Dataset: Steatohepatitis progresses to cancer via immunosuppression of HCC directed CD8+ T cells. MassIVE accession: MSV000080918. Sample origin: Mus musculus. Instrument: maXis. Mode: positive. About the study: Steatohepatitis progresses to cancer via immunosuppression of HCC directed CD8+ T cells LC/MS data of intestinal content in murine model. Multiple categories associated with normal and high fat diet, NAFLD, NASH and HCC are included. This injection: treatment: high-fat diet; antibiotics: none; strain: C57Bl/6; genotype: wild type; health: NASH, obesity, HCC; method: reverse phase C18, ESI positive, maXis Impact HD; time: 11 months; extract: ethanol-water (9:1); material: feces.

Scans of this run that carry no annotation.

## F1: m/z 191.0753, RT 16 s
tall (30-100%): 122.923 191.077
medium (5-30%): 124.922 167.972 134.019 128.009 174.994 181.035 84.957
short (0-5%): 146.031

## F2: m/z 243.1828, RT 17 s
tall (30-100%): 104.107
medium (5-30%): 203.053 243.187
short (0-5%): 105.110 197.023

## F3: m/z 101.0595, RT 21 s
tall (30-100%): 101.060
medium (5-30%): 83.049 82.070
short (0-5%): 84.079

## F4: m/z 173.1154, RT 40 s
tall (30-100%): 86.096 143.114 155.974 104.068 156.064 167.019 151.108 132.958 139.015
medium (5-30%): 173.115

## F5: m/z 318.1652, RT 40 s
tall (30-100%): 318.168 201.125 299.171 129.105 300.163 228.133
medium (5-30%): 182.125 148.073 271.042 302.127

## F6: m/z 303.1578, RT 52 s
tall (30-100%): 110.071 285.275 133.060 186.087 173.128 159.076 189.087 118.083
medium (5-30%): 86.096 158.089

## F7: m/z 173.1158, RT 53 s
tall (30-100%): 150.966 132.957 173.114 155.068 84.960 155.977 86.098 153.978
medium (5-30%): 143.124 164.103

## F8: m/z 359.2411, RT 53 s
tall (30-100%): 359.237
medium (5-30%): 187.107 175.116 357.238 225.170 185.162 357.186 147.112 357.274 272.183

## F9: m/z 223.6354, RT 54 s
tall (30-100%): 145.051
medium (5-30%): 222.076 205.055 175.113 86.095 129.105 138.054 143.119 204.134 219.128

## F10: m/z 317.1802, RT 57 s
tall (30-100%): 315.174 129.102 217.112 157.133 187.144 197.127 130.092 239.099 242.151 86.098

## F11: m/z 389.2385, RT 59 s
tall (30-100%): 389.239 187.106 129.103
medium (5-30%): 84.082 86.095 136.022 240.131 251.075 173.090 370.205

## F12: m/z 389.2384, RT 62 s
tall (30-100%): 389.238 147.073 187.109 129.098
medium (5-30%): 387.273 130.048 240.137 137.046 251.076 136.022

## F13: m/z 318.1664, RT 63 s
tall (30-100%): 316.186 215.138 187.145 86.098 217.117 318.165 116.071 187.070 229.126 102.056

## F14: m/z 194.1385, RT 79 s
tall (30-100%): 175.118 86.098 164.990 132.955 171.985 153.980 173.125 163.101 130.104 192.126

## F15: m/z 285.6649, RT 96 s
tall (30-100%): 153.041 257.245 131.081
medium (5-30%): 159.076 187.106 244.161 207.133 154.043 284.161 268.140

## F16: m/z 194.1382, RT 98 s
tall (30-100%): 86.096 194.138 175.118
medium (5-30%): 172.121 186.120 129.102 166.071 159.092 163.116 130.086

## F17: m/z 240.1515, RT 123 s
tall (30-100%): 240.151 116.069
medium (5-30%): 209.161 86.098 110.071 129.101 177.096 175.115 232.139 79.053

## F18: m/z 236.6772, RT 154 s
tall (30-100%): 86.095 129.102 84.083 197.163
medium (5-30%): 110.073 132.104 87.098 101.110 224.173 202.142

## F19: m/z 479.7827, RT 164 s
tall (30-100%): 479.783 86.096 120.080
medium (5-30%): 478.248 477.255 159.091 185.164 129.102 334.155 213.159

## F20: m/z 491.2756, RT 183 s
tall (30-100%): 491.277 145.060
medium (5-30%): 263.138 86.097 489.228 136.075 213.122
short (0-5%): 488.898 488.247 264.141

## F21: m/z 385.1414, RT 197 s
tall (30-100%): 180.100 303.169
medium (5-30%): 124.075 304.173 181.103 116.069
short (0-5%): 245.128 120.080 273.124 86.095

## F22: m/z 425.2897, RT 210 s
tall (30-100%): 389.264 180.103 353.242 371.254 211.147
medium (5-30%): 423.226 129.101 335.235 86.097 120.078

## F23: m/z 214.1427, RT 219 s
tall (30-100%): 214.141 116.069
medium (5-30%): 196.137 99.079 211.067 84.960 181.150 179.064 182.075 166.084

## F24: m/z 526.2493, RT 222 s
tall (30-100%): 150.058 523.375
medium (5-30%): 279.226 115.087 524.372 133.031 245.129 136.078 523.312 104.052

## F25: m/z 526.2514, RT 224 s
tall (30-100%): 150.058
medium (5-30%): 86.097 279.231 133.031 104.053 151.063 136.075 152.055
short (0-5%): 185.129 303.165

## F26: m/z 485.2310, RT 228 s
tall (30-100%): 485.231 203.048 120.082
medium (5-30%): 86.099 349.134 229.154 100.021 345.147 295.224 129.102

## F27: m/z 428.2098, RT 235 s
tall (30-100%): 146.026 428.211
medium (5-30%): 204.067 86.095
short (0-5%): 147.030 100.022 131.083 116.070 261.031 333.194

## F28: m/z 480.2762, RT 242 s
tall (30-100%): 480.282 126.129 462.266 86.096 180.104 301.151 126.020 161.127
medium (5-30%): 120.082 368.180

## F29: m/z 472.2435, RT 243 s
tall (30-100%): 180.102 472.244 347.159 303.168
medium (5-30%): 451.170 181.104 277.211 168.063 387.204 369.194

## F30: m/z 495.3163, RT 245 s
tall (30-100%): 213.122
medium (5-30%): 214.125 184.074 493.209 185.075 493.310 312.187 116.068 451.168 495.323

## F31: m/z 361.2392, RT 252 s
tall (30-100%): 361.241
medium (5-30%): 327.220 359.182 117.067 116.077 254.247 277.213 125.095 139.109 343.195

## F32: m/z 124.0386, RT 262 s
tall (30-100%): 124.038
short (0-5%): 113.964

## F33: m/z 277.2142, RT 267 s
tall (30-100%): 277.211 135.115
medium (5-30%): 79.054 149.132 161.129 207.020 249.221 258.117 133.099 257.037

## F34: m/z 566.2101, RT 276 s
tall (30-100%): 543.193 445.225 427.216
medium (5-30%): 544.197 525.183 409.204 446.231 463.234 428.219 545.193

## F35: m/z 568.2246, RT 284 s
tall (30-100%): 545.209 527.198 411.219
medium (5-30%): 429.230 546.208 447.243 393.211 509.186 412.224 528.200

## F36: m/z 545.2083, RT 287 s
tall (30-100%): 527.204 429.296 545.205 355.267 411.221 429.229 373.275 543.254 543.177
medium (5-30%): 528.207

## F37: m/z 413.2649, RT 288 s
tall (30-100%): 413.265
medium (5-30%): 133.100 397.306 299.194 393.224 375.217 396.213 359.223 411.243 147.119

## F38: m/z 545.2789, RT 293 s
tall (30-100%): 429.300 411.293
medium (5-30%): 445.201 522.250 373.272 430.305 355.264 229.159 121.100 393.212

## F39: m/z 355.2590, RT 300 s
tall (30-100%): 355.255
medium (5-30%): 119.085 353.241 161.130 339.223 317.207 353.185 273.181 265.143 145.097

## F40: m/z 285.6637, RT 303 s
tall (30-100%): 224.125 215.118 260.145 251.138 272.154 233.130 242.135
medium (5-30%): 206.112 263.152 200.114

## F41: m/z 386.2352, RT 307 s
tall (30-100%): 386.237
medium (5-30%): 273.188 369.208 333.195 145.098 371.258 309.186 121.101 353.246 147.078

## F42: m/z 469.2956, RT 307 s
tall (30-100%): 447.240 355.259 429.234 457.787 410.256 411.216 419.771 465.257 428.272 419.263

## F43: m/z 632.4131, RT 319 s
tall (30-100%): 632.413 447.242
medium (5-30%): 429.230 605.397 355.262 356.267 411.222 465.250 430.234 605.889

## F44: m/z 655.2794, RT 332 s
tall (30-100%): 655.278
medium (5-30%): 596.265
short (0-5%): 523.233 653.287 597.269 538.249 537.247 279.229 635.383 161.094

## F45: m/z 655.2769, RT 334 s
tall (30-100%): 655.278
medium (5-30%): 596.258 464.217
short (0-5%): 538.260 537.246 582.243 653.371 137.093 652.323 653.216

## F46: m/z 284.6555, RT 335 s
tall (30-100%): 223.115 241.133 253.134 232.119 250.132 262.148 214.109 273.150 255.154
medium (5-30%): 251.138

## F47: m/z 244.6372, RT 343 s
tall (30-100%): 242.134 233.129 224.123
medium (5-30%): 215.118 206.113 196.092 235.113 115.057 243.128 169.071

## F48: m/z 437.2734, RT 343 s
tall (30-100%): 335.187 355.265 435.229 356.274
medium (5-30%): 409.180 400.334 173.097 143.091 417.230 199.144

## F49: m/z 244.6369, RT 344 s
tall (30-100%): 242.133 233.129 224.121
medium (5-30%): 191.106 170.071 93.067 190.088 183.086 229.061 241.128

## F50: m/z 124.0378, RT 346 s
tall (30-100%): 124.039
medium (5-30%): 90.021 90.948 102.963
short (0-5%): 84.958

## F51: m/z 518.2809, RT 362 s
tall (30-100%): 431.247 495.263 413.232 449.253 197.078 467.263
medium (5-30%): 450.265 515.310 496.263 513.272

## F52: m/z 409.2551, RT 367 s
tall (30-100%): 409.259
medium (5-30%): 371.254 355.265 189.163 371.293 221.185 119.084 353.250 133.101 144.102

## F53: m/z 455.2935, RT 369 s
tall (30-100%): 455.299 415.282
medium (5-30%): 403.270 453.281 161.095 402.272 421.266 453.252 209.153 95.084

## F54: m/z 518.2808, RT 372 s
tall (30-100%): 495.264 413.238 449.259 431.249
medium (5-30%): 467.264 373.276 395.210 414.246 495.214 477.237

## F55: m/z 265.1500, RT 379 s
tall (30-100%): 244.122 224.121 245.136 113.964 147.115 261.058 168.046 193.002 167.073 196.918

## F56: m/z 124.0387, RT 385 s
tall (30-100%): 124.039 123.054
medium (5-30%): 123.095 124.084 124.062

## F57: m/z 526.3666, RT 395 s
tall (30-100%): 142.026
medium (5-30%): 367.335 385.346
short (0-5%): 147.117 368.337 161.132 283.239 135.116 526.361 159.116

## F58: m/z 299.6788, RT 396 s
tall (30-100%): 265.155 256.149 282.277 268.161 286.168 129.054 257.157
medium (5-30%): 215.120 91.054 274.159

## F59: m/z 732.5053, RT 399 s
tall (30-100%): 318.299
medium (5-30%): 319.300 337.227 300.287 184.070 340.282 282.274 339.188 732.496
short (0-5%): 320.299

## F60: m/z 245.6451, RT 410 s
tall (30-100%): 237.137 234.136 225.135 225.109 243.145 201.162 81.071 191.098 177.091 160.128

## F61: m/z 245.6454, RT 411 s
tall (30-100%): 234.138 225.134 233.135 161.131
medium (5-30%): 231.177 243.140 200.807 229.156 151.069 240.067

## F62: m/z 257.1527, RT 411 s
tall (30-100%): 234.137 246.148 225.129 233.128
medium (5-30%): 178.091 255.154 237.145 207.112 203.060 141.061

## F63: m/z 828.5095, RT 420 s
tall (30-100%): 440.276 299.258
medium (5-30%): 441.280 307.261 422.264 300.263 379.222
short (0-5%): 440.217 216.062 177.128

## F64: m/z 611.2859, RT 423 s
tall (30-100%): 611.285
medium (5-30%): 552.266 493.261
short (0-5%): 609.371 593.404 479.250 538.252 608.332 494.261 609.316

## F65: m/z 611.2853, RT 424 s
tall (30-100%): 611.283
medium (5-30%): 609.363 552.267 608.331 608.367 553.263
short (0-5%): 209.128 277.213 157.076 155.083

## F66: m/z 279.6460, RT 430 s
tall (30-100%): 136.930 95.084 104.112 246.945 158.037 183.104 209.021 93.071 124.999 219.192

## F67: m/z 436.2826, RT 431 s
tall (30-100%): 436.285 264.269
medium (5-30%): 383.330 282.279 401.326 383.287 399.288 145.099 362.240 384.333

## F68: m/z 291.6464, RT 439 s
tall (30-100%): 261.129 154.940 155.873 240.103 104.109 125.136 205.050 91.061 235.175 118.919

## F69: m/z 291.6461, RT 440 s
tall (30-100%): 184.072 249.128 263.046 117.071 199.136 183.103 248.934 279.010 155.109 172.949

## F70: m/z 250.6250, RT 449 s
tall (30-100%): 172.952 154.939 190.960 118.923
medium (5-30%): 136.930 203.141 193.960 198.817 210.968 240.122

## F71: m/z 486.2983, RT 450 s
tall (30-100%): 486.298
medium (5-30%): 484.285 484.316 314.289 466.348 221.159 332.297 121.105 216.065 327.227

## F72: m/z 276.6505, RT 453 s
tall (30-100%): 132.090 104.107 184.072 112.991 219.213 118.921 157.099 195.953 158.034 237.123

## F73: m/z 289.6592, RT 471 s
tall (30-100%): 240.098 184.074 225.073 81.072 181.025
medium (5-30%): 158.135 141.008 213.160 245.144 256.012

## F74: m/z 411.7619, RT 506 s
tall (30-100%): 411.759
medium (5-30%): 136.929 228.977 149.094 397.293 154.937 172.954 85.029 410.235 95.091

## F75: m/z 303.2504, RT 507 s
tall (30-100%): 154.940 88.040 283.133 192.955 210.963 136.932 85.103 184.072 229.974 292.141

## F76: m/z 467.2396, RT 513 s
tall (30-100%): 467.241
medium (5-30%): 294.315 447.343
short (0-5%): 133.092 295.318 215.172 183.041 312.323 98.982 429.369

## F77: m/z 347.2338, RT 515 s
tall (30-100%): 347.233 149.013
medium (5-30%): 131.002 196.106 336.232 285.175 335.190 303.178 107.052 123.124

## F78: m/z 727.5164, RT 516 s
tall (30-100%): 375.249
medium (5-30%): 372.240 376.253 184.072 548.375 548.871 372.744
short (0-5%): 373.243 317.177 335.189

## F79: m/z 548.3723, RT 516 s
tall (30-100%): 372.243 372.742
medium (5-30%): 545.341 317.178 196.111 548.373 335.186 411.362 546.357 131.000

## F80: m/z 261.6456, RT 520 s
tall (30-100%): 95.085 125.079 219.060 149.128 202.924 233.227 245.221 193.156 218.020 204.017

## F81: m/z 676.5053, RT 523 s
tall (30-100%): 351.250
medium (5-30%): 348.241 512.373 352.253 348.744 512.876 230.134
short (0-5%): 513.379 349.243

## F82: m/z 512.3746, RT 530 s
tall (30-100%): 348.241 348.743
medium (5-30%): 512.372 311.189 510.390 230.134 329.198 349.243 293.179
short (0-5%): 104.107

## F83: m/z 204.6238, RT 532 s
tall (30-100%): 193.116 149.012 130.999
medium (5-30%): 184.114 167.024 97.102 135.114 202.118 83.089
short (0-5%): 112.987

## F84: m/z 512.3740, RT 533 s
tall (30-100%): 348.241 510.391 348.741
medium (5-30%): 512.372 104.108 341.298 142.028 311.190 230.135 293.179

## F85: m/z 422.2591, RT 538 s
tall (30-100%): 422.259
medium (5-30%): 161.131 131.001 367.189 183.037 311.232 81.071 403.287 119.082 184.101

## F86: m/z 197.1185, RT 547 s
tall (30-100%): 149.012 167.021 131.000 197.119
medium (5-30%): 109.100 93.070 81.071 168.020 163.144 121.099

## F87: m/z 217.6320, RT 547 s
tall (30-100%): 197.119 206.124 131.000 149.009 167.023
medium (5-30%): 95.084 207.125 81.069 109.102 192.122

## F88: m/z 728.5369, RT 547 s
tall (30-100%): 377.265
medium (5-30%): 374.257 378.269 551.397 184.073 374.758 551.896 337.203
short (0-5%): 375.260 726.543

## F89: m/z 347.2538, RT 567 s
tall (30-100%): 347.255 313.273 231.144
medium (5-30%): 239.241 331.217 112.026 223.048 313.203 327.242 314.279

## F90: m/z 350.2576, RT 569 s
tall (30-100%): 350.257 313.272 239.236 331.283
medium (5-30%): 314.276 231.140 112.028 331.215 223.047 131.001

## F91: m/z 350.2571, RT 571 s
tall (30-100%): 350.258
medium (5-30%): 313.272 231.143 348.260 239.235 112.028 331.215 331.277 332.291 313.208

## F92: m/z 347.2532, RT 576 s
tall (30-100%): 347.253 313.270 331.284 239.236
medium (5-30%): 331.214 345.240 314.276 313.205 231.144 223.047

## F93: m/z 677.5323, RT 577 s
tall (30-100%): 353.265 347.254 350.256 515.398
medium (5-30%): 350.761 348.258 515.898 675.474 349.268 351.261

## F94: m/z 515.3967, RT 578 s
tall (30-100%): 350.258 350.759
medium (5-30%): 142.025 515.396 231.143 387.238 331.215 313.204 513.356 351.261

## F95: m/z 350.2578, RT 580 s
tall (30-100%): 350.258 331.217 313.273 313.204
medium (5-30%): 331.283 239.237 81.071 231.146 223.044 332.217

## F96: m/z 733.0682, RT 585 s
tall (30-100%): 379.280
medium (5-30%): 380.284 376.273 554.421 554.922 376.775 184.072 244.150
short (0-5%): 555.426 377.276

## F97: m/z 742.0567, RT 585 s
tall (30-100%): 385.260 386.259 385.760
medium (5-30%): 413.219 265.251 386.758 184.071 563.407 384.761 384.260

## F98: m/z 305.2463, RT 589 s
tall (30-100%): 305.244
medium (5-30%): 287.238 95.080 151.149 177.157 303.230 216.153 93.070 107.055 109.053

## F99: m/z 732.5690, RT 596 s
tall (30-100%): 379.281 184.072
medium (5-30%): 380.284 376.274 554.424 554.924
short (0-5%): 376.772 339.220

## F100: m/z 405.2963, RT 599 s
tall (30-100%): 405.297 171.137
short (0-5%): 172.145 403.277 81.070 331.272 403.313 172.126 389.261 337.191

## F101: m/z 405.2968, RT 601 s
tall (30-100%): 405.298 171.136
medium (5-30%): 172.141 265.255 207.944 337.200 151.151 150.987 403.272 195.032

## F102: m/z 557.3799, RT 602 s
tall (30-100%): 557.379
medium (5-30%): 554.436 554.259 555.361 555.438 376.773
short (0-5%): 376.272 554.930 379.260 250.121

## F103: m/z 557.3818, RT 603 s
tall (30-100%): 557.380
medium (5-30%): 554.253 555.359
short (0-5%): 555.265 541.391 554.436 555.424 538.353 554.366 343.188

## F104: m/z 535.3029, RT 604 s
tall (30-100%): 535.300
medium (5-30%): 142.026 533.377 397.380 532.368
short (0-5%): 119.084 399.763 107.085 398.388 133.103

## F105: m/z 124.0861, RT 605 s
tall (30-100%): 124.086 124.040
medium (5-30%): 123.093 123.055
short (0-5%): 123.965 124.064 123.035

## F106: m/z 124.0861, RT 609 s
tall (30-100%): 124.086 124.038
medium (5-30%): 123.091
short (0-5%): 123.046

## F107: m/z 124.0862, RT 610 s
tall (30-100%): 124.086
medium (5-30%): 84.962

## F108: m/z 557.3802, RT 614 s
tall (30-100%): 557.380
medium (5-30%): 555.362
short (0-5%): 554.442 363.184 219.136 231.169 279.222 554.332 555.453 270.246

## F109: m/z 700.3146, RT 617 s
tall (30-100%): 659.288 660.291
medium (5-30%): 184.072 661.292
short (0-5%): 637.311 638.313 581.242 677.302 337.021

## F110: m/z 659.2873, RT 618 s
tall (30-100%): 659.287
medium (5-30%): 657.471
short (0-5%): 657.390 639.310 656.417 639.455 364.262 641.473 656.505 656.465

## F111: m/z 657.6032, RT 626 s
tall (30-100%): 311.295
medium (5-30%): 655.448 247.239 655.485 312.297 654.470 135.118 149.131 79.057 299.252

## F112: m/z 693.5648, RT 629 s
tall (30-100%): 693.564
medium (5-30%): 691.507
short (0-5%): 690.499 353.269 690.456 551.502 184.071 552.526 553.511 267.297

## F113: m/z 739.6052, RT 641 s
tall (30-100%): 381.296 184.072
medium (5-30%): 382.301 361.272 736.574 735.577 185.075 379.281 737.462
short (0-5%): 597.528

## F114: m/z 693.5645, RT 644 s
tall (30-100%): 693.564
medium (5-30%): 691.458 551.502 690.502 691.502 552.503
short (0-5%): 215.131 551.400 691.598 447.886

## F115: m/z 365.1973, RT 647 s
tall (30-100%): 365.195
medium (5-30%): 253.073 137.127 176.984 189.008 239.034 351.232 207.209 241.191 125.001

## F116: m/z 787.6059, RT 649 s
tall (30-100%): 184.072
medium (5-30%): 783.574 784.580 185.075 787.605 124.999
short (0-5%): 785.577 186.076

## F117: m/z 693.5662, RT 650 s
tall (30-100%): 693.565
medium (5-30%): 691.512 184.073 551.504 552.512 691.473 690.546 691.428 690.486 690.428

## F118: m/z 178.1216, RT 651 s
tall (30-100%): 178.120
medium (5-30%): 134.067 161.078 114.945
